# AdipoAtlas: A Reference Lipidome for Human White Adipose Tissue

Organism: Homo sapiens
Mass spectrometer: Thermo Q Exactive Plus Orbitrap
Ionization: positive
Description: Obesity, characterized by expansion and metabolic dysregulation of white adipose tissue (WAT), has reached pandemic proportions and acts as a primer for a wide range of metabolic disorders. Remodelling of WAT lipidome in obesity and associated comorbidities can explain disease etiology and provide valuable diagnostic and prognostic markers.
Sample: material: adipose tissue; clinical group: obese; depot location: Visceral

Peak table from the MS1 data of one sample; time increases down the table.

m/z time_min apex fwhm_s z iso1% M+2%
214.085 24.64 1.5e6 6 - - -
100.423 24.64 2.8e6 2 - - -
214.084 24.64 1.9e6 8 - - -
141.000 24.67 5.7e6 6 - - -
100.076 24.69 6.0e6 4 - - -
100.311 24.69 2.4e6 8 3 14 -
100.422 24.69 1.6e6 6 3 29 -
100.312 24.70 6.1e6 10 3 16 -
928.832 24.70 5.1e6 10 1 70 27
100.423 24.70 3.8e6 6 3 12 -
603.534 24.70 1.7e6 6 1 53 -
897.730 24.70 1.7e6 13 1 57 24
100.535 24.70 1.1e6 10 3 12 -
577.519 24.71 2.7e6 11 1 44 -
949.743 24.71 8.5e5 12 1 60 24
159.011 24.71 3.1e6 5 - - -
121.123 24.72 1.5e6 5 - - -
102.092 24.73 2.6e6 4 - - -
215.095 24.73 6.7e5 5 - - -
100.076 24.74 5.4e6 2 - - -
214.095 24.74 1.7e6 12 - - -
214.094 24.75 1.3e6 10 - - -
141.000 24.76 6.0e6 2 - - -
100.423 24.78 1.4e6 4 - - -
854.798 24.79 6.6e5 8 - - -
141.000 24.80 5.8e6 3 - - -
214.084 24.80 1.9e6 10 - - -
159.011 24.81 3.1e6 5 - - -
855.741 24.82 5.0e6 10 1 64 18
853.795 24.82 3.6e6 11 - - -
551.503 24.82 1.3e6 10 1 33 -
871.714 24.82 9.2e5 9 1 65 17
215.089 24.84 2.1e6 31 - - -
141.000 24.88 5.6e6 5 - - -
149.023 24.88 1.8e6 3 - - -
226.951 24.88 1.4e6 5 - - -
160.023 24.88 9.6e5 10 - - -
102.092 24.89 2.4e6 4 - - -
829.725 24.90 1.3e6 7 1 59 16
828.783 24.90 1.2e6 10 - - -
159.011 24.90 3.0e6 3 - - -
121.123 24.90 1.9e6 49 - - -
146.980 24.90 9.4e5 10 - - -
118.065 24.91 1.7e6 4 - - -
114.092 24.92 1.2e6 5 - - -
226.951 24.93 2.1e6 3 - - -
159.011 24.95 2.8e6 2 - - -
102.092 24.96 2.4e6 2 - - -
874.785 24.96 8.3e5 3 1 61 -
159.011 24.97 3.0e6 2 - - -
189.097 24.97 7.8e5 72 1 10 -
226.951 24.99 2.3e6 4 1 5 -
916.832 24.99 1.1e6 14 1 62 24
159.011 25.01 3.1e6 3 - - -
102.092 25.01 2.1e6 4 - - -
146.980 25.02 1.1e6 8 - - -
226.951 25.03 2.6e6 4 1 5 -
118.065 25.03 1.6e6 6 - - -
214.095 25.03 1.6e6 14 - - -
158.154 25.03 6.8e5 57 - - -
890.817 25.05 4.6e6 13 1 60 22
159.011 25.05 3.3e6 4 - - -
177.055 25.05 2.5e6 95 - - -
895.772 25.05 1.5e6 10 1 63 19
114.092 25.09 1.3e6 7 - - -
141.000 25.09 5.9e6 5 - - -
226.951 25.09 2.6e6 12 - - -
864.801 25.10 3.1e6 20 1 60 19
869.756 25.10 1.1e6 14 1 60 -
149.023 25.11 2.2e6 11 - - -
160.023 25.11 9.0e5 7 - - -
159.011 25.12 3.0e6 3 - - -
144.982 25.12 2.2e6 8 - - -
223.096 25.13 1.2e6 6 - - -
170.066 25.13 6.5e5 36 - - -
218.084 25.14 8.0e5 169 - - -
149.023 25.16 2.0e6 4 - - -
214.095 25.16 1.6e6 4 1 11 -
102.092 25.16 2.6e6 4 - - -
159.011 25.17 3.3e6 6 - - -
177.055 25.17 2.4e6 10 - - -
146.980 25.18 9.7e5 4 - - -
118.065 25.21 1.6e6 2 - - -
114.092 25.22 1.3e6 6 - - -
102.092 25.25 3.0e6 3 - - -
149.023 25.26 2.2e6 5 - - -
144.982 25.27 2.2e6 3 - - -
118.065 25.27 1.8e6 5 - - -
160.023 25.27 9.3e5 10 - - -
935.803 25.28 2.3e6 9 1 57 20
141.000 25.28 6.2e6 3 - - -
214.085 25.28 2.4e6 4 - - -
149.023 25.28 2.2e6 3 - - -
159.030 25.28 1.2e6 3 - - -
159.011 25.29 3.3e6 2 - - -
932.854 25.31 1.5e6 11 - - -
146.980 25.31 1.1e6 6 - - -
144.982 25.32 2.3e6 6 - - -
223.096 25.32 1.3e6 4 - - -
141.000 25.33 6.1e6 5 - - -
159.011 25.34 3.3e6 2 - - -
215.089 25.34 1.9e6 30 - - -
160.023 25.34 8.3e5 5 - - -
100.076 25.35 5.8e6 11 - - -
114.092 25.35 1.3e6 3 - - -
114.092 25.38 1.2e6 11 - - -
100.076 25.40 5.5e6 3 - - -
118.065 25.40 1.7e6 12 - - -
925.761 25.41 1.1e6 15 1 68 22
909.787 25.41 5.3e6 15 1 68 23
149.023 25.41 2.3e6 8 - - -
100.536 25.42 1.4e6 8 - - -
223.096 25.42 1.2e6 16 - - -
100.647 25.42 8.8e5 12 - - -
159.011 25.43 3.3e6 6 - - -
102.092 25.43 2.2e6 4 - - -
141.000 25.44 5.8e6 10 - - -
160.023 25.44 9.1e5 12 - - -
226.951 25.46 2.1e6 3 - - -
144.982 25.47 2.2e6 6 - - -
146.980 25.47 1.2e6 18 - - -
171.149 25.47 8.7e5 131 - - -
149.023 25.48 2.0e6 4 - - -
214.099 25.48 7.0e5 6 - - -
226.951 25.49 2.2e6 5 - - -
899.746 25.53 8.1e5 11 1 65 -
883.772 25.54 5.0e6 11 1 63 19
881.826 25.54 9.7e5 10 1 19 -
102.092 25.55 4.0e6 8 1 5 -
118.065 25.55 1.6e6 3 - - -
159.011 25.56 3.2e6 4 - - -
149.023 25.56 2.1e6 6 - - -
144.982 25.57 2.3e6 11 - - -
141.000 25.58 5.9e6 4 - - -
114.092 25.59 1.3e6 3 - - -
852.801 25.60 3.5e6 11 1 55 19
214.085 25.60 2.3e6 9 - - -
100.076 25.61 5.5e6 5 - - -
226.951 25.61 2.6e6 5 - - -
114.092 25.61 1.4e6 8 - - -
141.000 25.63 6.0e6 4 - - -
857.756 25.65 9.4e5 9 1 60 21
1277.854 25.65 6.7e5 25 - - -
146.980 25.66 1.1e6 5 - - -
159.011 25.67 3.3e6 7 - - -
141.000 25.68 5.9e6 7 - - -
215.089 25.68 2.2e6 16 - - -
177.055 25.69 2.4e6 25 - - -
149.023 25.69 2.1e6 10 - - -
223.096 25.69 1.3e6 7 - - -
100.076 25.70 6.4e6 9 1 10 -
1278.353 25.70 8.0e5 19 1 67 -
121.123 25.71 2.3e6 61 - - -
214.084 25.72 1.9e6 11 - - -
146.980 25.74 1.1e6 5 - - -
876.801 25.76 1.1e6 2 1 51 -
223.096 25.77 1.1e6 2 - - -
177.055 25.78 2.4e6 4 - - -
144.982 25.78 2.3e6 4 - - -
118.065 25.79 1.8e6 13 - - -
226.951 25.80 2.8e6 18 - - -
125.986 25.80 7.7e5 92 - - -
158.964 25.81 8.3e5 69 - - -
149.023 25.82 2.3e6 6 - - -
214.095 25.82 2.0e6 17 1 11 -
223.096 25.82 1.2e6 4 - - -
146.980 25.83 1.1e6 4 - - -
160.023 25.84 9.9e5 21 1 8 -
141.000 25.85 6.4e6 6 - - -
177.055 25.85 2.4e6 5 - - -
216.096 25.85 1.6e6 473 - - -
159.030 25.85 1.4e6 23 - - -
102.092 25.86 2.7e6 6 - - -
146.980 25.89 1.1e6 7 1 7 -
159.011 25.90 3.3e6 9 - - -
149.023 25.90 2.2e6 4 - - -
214.095 25.91 1.5e6 8 - - -
114.092 25.91 1.2e6 15 - - -
216.094 25.91 1.2e6 82 - - -
177.055 25.92 2.4e6 4 - - -
102.092 25.97 1.8e6 5 - - -
171.149 25.97 7.3e5 9 - - -
144.982 25.98 2.4e6 12 - - -
149.023 25.99 2.1e6 3 - - -
114.092 25.99 1.2e6 3 - - -
102.092 26.00 2.0e6 4 - - -
214.084 26.00 1.8e6 5 - - -
226.951 26.01 2.6e6 2 - - -
177.055 26.02 2.6e6 38 - - -
144.982 26.02 2.4e6 4 - - -
223.096 26.02 1.3e6 7 - - -
160.023 26.02 8.8e5 6 - - -
223.096 26.05 1.3e6 6 - - -
145.017 26.05 7.4e5 10 - - -
226.951 26.05 2.7e6 2 - - -
214.084 26.05 2.3e6 8 - - -
149.023 26.06 2.2e6 5 - - -
100.076 26.07 6.0e6 12 - - -
144.982 26.07 2.5e6 7 - - -
171.149 26.07 7.8e5 26 - - -
125.986 26.07 7.6e5 12 - - -
114.092 26.10 1.3e6 13 - - -
158.964 26.10 7.3e5 7 - - -
226.951 26.11 2.9e6 5 - - -
149.023 26.11 2.2e6 6 - - -
141.000 26.11 6.2e6 16 - - -
159.011 26.12 3.4e6 3 - - -
215.089 26.14 1.8e6 23 - - -
214.085 26.15 2.2e6 4 - - -
102.092 26.16 3.3e6 2 - - -
932.864 26.17 1.5e6 16 1 63 20
149.023 26.19 2.0e6 3 - - -
102.092 26.19 1.9e6 3 - - -
146.980 26.20 1.1e6 6 - - -
144.982 26.21 2.6e6 7 - - -
118.065 26.21 1.7e6 9 - - -
223.096 26.21 1.2e6 5 - - -
232.120 26.21 1.2e6 174 - - -
159.011 26.22 3.4e6 3 - - -
226.951 26.22 2.8e6 6 - - -
149.023 26.24 2.3e6 5 - - -
214.085 26.24 2.2e6 17 - - -
226.951 26.26 2.7e6 6 - - -
146.980 26.26 1.3e6 4 - - -
102.092 26.28 2.4e6 9 - - -
223.096 26.30 1.2e6 10 - - -
145.017 26.31 7.5e5 14 - - -
146.980 26.31 1.1e6 3 - - -
100.076 26.33 6.1e6 12 1 10 -
186.044 26.33 8.4e5 122 - - -
118.065 26.34 1.8e6 15 - - -
912.807 26.34 7.2e5 12 - - -
141.000 26.36 6.2e6 8 - - -
160.023 26.36 8.3e5 8 - - -
145.017 26.36 8.1e5 5 - - -
906.848 26.37 2.4e6 12 1 65 22
911.803 26.37 1.0e6 13 - - -
102.092 26.39 2.5e6 2 - - -
158.964 26.41 7.7e5 46 - - -
144.982 26.42 2.6e6 6 - - -
214.096 26.42 1.8e6 4 1 11 -
223.096 26.42 1.3e6 2 - - -
160.023 26.42 8.4e5 4 - - -
144.982 26.43 2.4e6 2 - - -
146.980 26.44 1.3e6 12 - - -
170.066 26.45 7.3e5 108 - - -
200.074 26.45 7.2e5 441 - - -
159.011 26.46 3.2e6 7 - - -
158.154 26.48 6.9e5 57 - - -
144.982 26.49 2.6e6 4 - - -
149.023 26.50 2.2e6 3 - - -
159.030 26.53 1.4e6 7 - - -
214.085 26.56 1.7e6 5 - - -
100.076 26.56 5.7e6 7 - - -
141.000 26.56 5.5e6 5 - - -
159.011 26.56 3.3e6 5 - - -
144.982 26.56 2.7e6 6 - - -
159.030 26.56 1.2e6 3 - - -
160.023 26.57 9.2e5 8 - - -
102.092 26.60 2.8e6 3 - - -
114.092 26.61 1.4e6 2 - - -
144.982 26.62 2.7e6 3 - - -
160.023 26.62 8.8e5 3 - - -
100.076 26.62 5.8e6 6 - - -
125.986 26.62 8.6e5 23 - - -
177.055 26.63 2.3e6 4 - - -
145.017 26.65 8.1e5 16 - - -
102.092 26.66 2.7e6 7 - - -
159.030 26.67 1.3e6 8 - - -
144.982 26.68 2.8e6 6 - - -
114.092 26.68 1.3e6 4 - - -
146.980 26.69 1.3e6 9 - - -
214.095 26.69 2.0e6 21 - - -
226.951 26.70 2.8e6 10 - - -
114.092 26.71 1.3e6 7 - - -
159.011 26.73 3.3e6 8 - - -
149.023 26.73 2.2e6 2 - - -
160.023 26.75 9.9e5 12 - - -
149.023 26.77 2.3e6 6 - - -
214.084 26.77 2.2e6 25 - - -
102.092 26.78 3.4e6 3 - - -
223.096 26.78 1.2e6 8 - - -
177.055 26.80 2.5e6 23 - - -
118.065 26.81 1.8e6 18 - - -
100.076 26.82 5.9e6 3 - - -
141.000 26.83 5.7e6 10 - - -
171.149 26.83 7.9e5 31 - - -
144.982 26.85 3.0e6 5 - - -
226.951 26.86 2.6e6 3 - - -
146.980 26.86 1.3e6 3 - - -
102.092 26.87 2.8e6 10 - - -
114.092 26.88 1.3e6 4 - - -
210.058 26.88 1.2e6 595 - - -
121.123 26.89 1.8e6 26 - - -
144.982 26.90 3.1e6 2 - - -
223.096 26.90 1.3e6 15 - - -
144.982 26.94 3.0e6 3 - - -
118.065 26.94 1.7e6 9 - - -
212.074 26.94 2.5e6 17 - - -
146.980 26.95 1.4e6 8 - - -
159.030 26.95 1.3e6 5 - - -
145.017 26.95 8.8e5 20 - - -
114.092 26.97 1.3e6 5 - - -
160.023 26.98 8.8e5 10 - - -
141.000 26.99 5.7e6 4 - - -
149.023 26.99 2.4e6 5 - - -
159.011 27.01 3.3e6 5 - - -
125.986 27.01 9.7e5 38 - - -
170.066 27.01 7.5e5 16 1 15 -
141.000 27.02 6.2e6 3 - - -
226.951 27.02 2.7e6 3 - - -
160.023 27.03 9.3e5 5 - - -
214.085 27.05 2.0e6 17 - - -
118.065 27.05 1.7e6 4 - - -
114.092 27.05 1.2e6 2 - - -
102.092 27.06 2.7e6 3 - - -
159.011 27.09 3.1e6 2 - - -
226.951 27.10 2.7e6 8 - - -
146.980 27.10 1.4e6 8 - - -
144.982 27.11 3.0e6 10 - - -
177.055 27.11 2.5e6 3 - - -
160.023 27.11 8.4e5 3 - - -
159.011 27.13 3.2e6 10 - - -
118.065 27.14 1.6e6 4 - - -
223.096 27.15 1.2e6 3 - - -
149.023 27.16 2.3e6 11 - - -
160.023 27.16 9.1e5 5 - - -
144.982 27.18 3.0e6 4 - - -
102.092 27.18 2.8e6 11 - - -
100.076 27.20 6.4e6 4 - - -
121.123 27.20 1.9e6 24 - - -
114.092 27.20 1.4e6 10 - - -
177.055 27.22 2.5e6 11 - - -
149.023 27.22 2.3e6 3 - - -
159.011 27.25 3.3e6 13 - - -
114.092 27.26 1.3e6 2 - - -
100.076 27.26 6.2e6 4 - - -
170.066 27.26 6.7e5 6 - - -
146.980 27.27 1.4e6 9 - - -
102.092 27.29 2.6e6 7 - - -
114.092 27.29 1.4e6 7 - - -
144.982 27.30 3.4e6 7 - - -
214.085 27.31 2.3e6 12 - - -
223.096 27.31 1.3e6 9 - - -
226.951 27.33 3.0e6 10 - - -
118.065 27.33 1.8e6 13 - - -
146.980 27.33 1.4e6 4 - - -
160.023 27.33 8.9e5 6 - - -
118.065 27.38 1.8e6 6 - - -
146.980 27.38 1.3e6 3 - - -
102.092 27.39 2.2e6 3 - - -
177.055 27.41 2.4e6 7 - - -
149.023 27.43 2.6e6 2 - - -
114.092 27.44 1.5e6 4 - - -
216.923 27.44 7.3e5 121 - - -
236.072 27.45 3.5e6 8 1 11 -
214.095 27.45 1.7e6 6 - - -
186.044 27.46 1.5e6 24 - - -
125.986 27.46 1.4e6 7 - - -
223.096 27.46 1.3e6 5 - - -
196.170 27.46 6.8e5 390 - - -
226.951 27.46 4.5e6 6 1 3 -
159.011 27.46 3.4e6 7 - - -
158.964 27.46 1.0e6 26 - - -
362.926 27.46 9.8e5 7 1 6 -
430.914 27.46 8.7e5 6 - - -
158.154 27.46 7.6e5 39 1 12 -
101.080 27.46 6.7e5 73 - - -
177.055 27.47 2.8e6 6 - - -
102.092 27.47 2.5e6 3 - - -
103.956 27.47 1.4e6 5 - - -
102.128 27.47 7.2e5 9 - - -
166.011 27.48 1.8e6 2 - - -
189.097 27.49 1.9e6 7 1 9 14
121.966 27.49 1.4e6 2 - - -
356.909 27.49 7.2e5 7 - - -
252.046 27.50 2.0e6 7 1 14 6
170.066 27.50 1.6e6 10 1 7 15
123.965 27.50 1.1e6 2 - - -
141.000 27.51 5.5e6 10 - - -
215.089 27.51 1.9e6 90 - - -
288.922 27.51 1.9e6 7 - - -
424.897 27.51 7.1e5 6 - - -
220.935 27.52 1.6e6 7 - - -
214.096 27.52 1.4e6 6 - - -
171.149 27.52 9.0e5 100 - - -
143.997 27.52 8.8e5 4 - - -
418.880 27.52 7.3e5 4 - - -
147.984 27.53 4.0e6 3 - - -
102.092 27.53 3.3e6 13 - - -
163.028 27.53 2.9e6 3 - - -
350.892 27.53 1.6e6 6 - - -
145.979 27.53 1.3e6 2 - - -
113.108 27.53 6.7e5 7 - - -
152.947 27.54 8.6e5 17 - - -
282.905 27.55 1.4e6 10 - - -
412.863 27.55 8.5e5 9 - - -
224.128 27.55 8.3e5 3 - - -
160.023 27.55 7.4e5 11 - - -
480.850 27.56 6.6e5 7 - - -
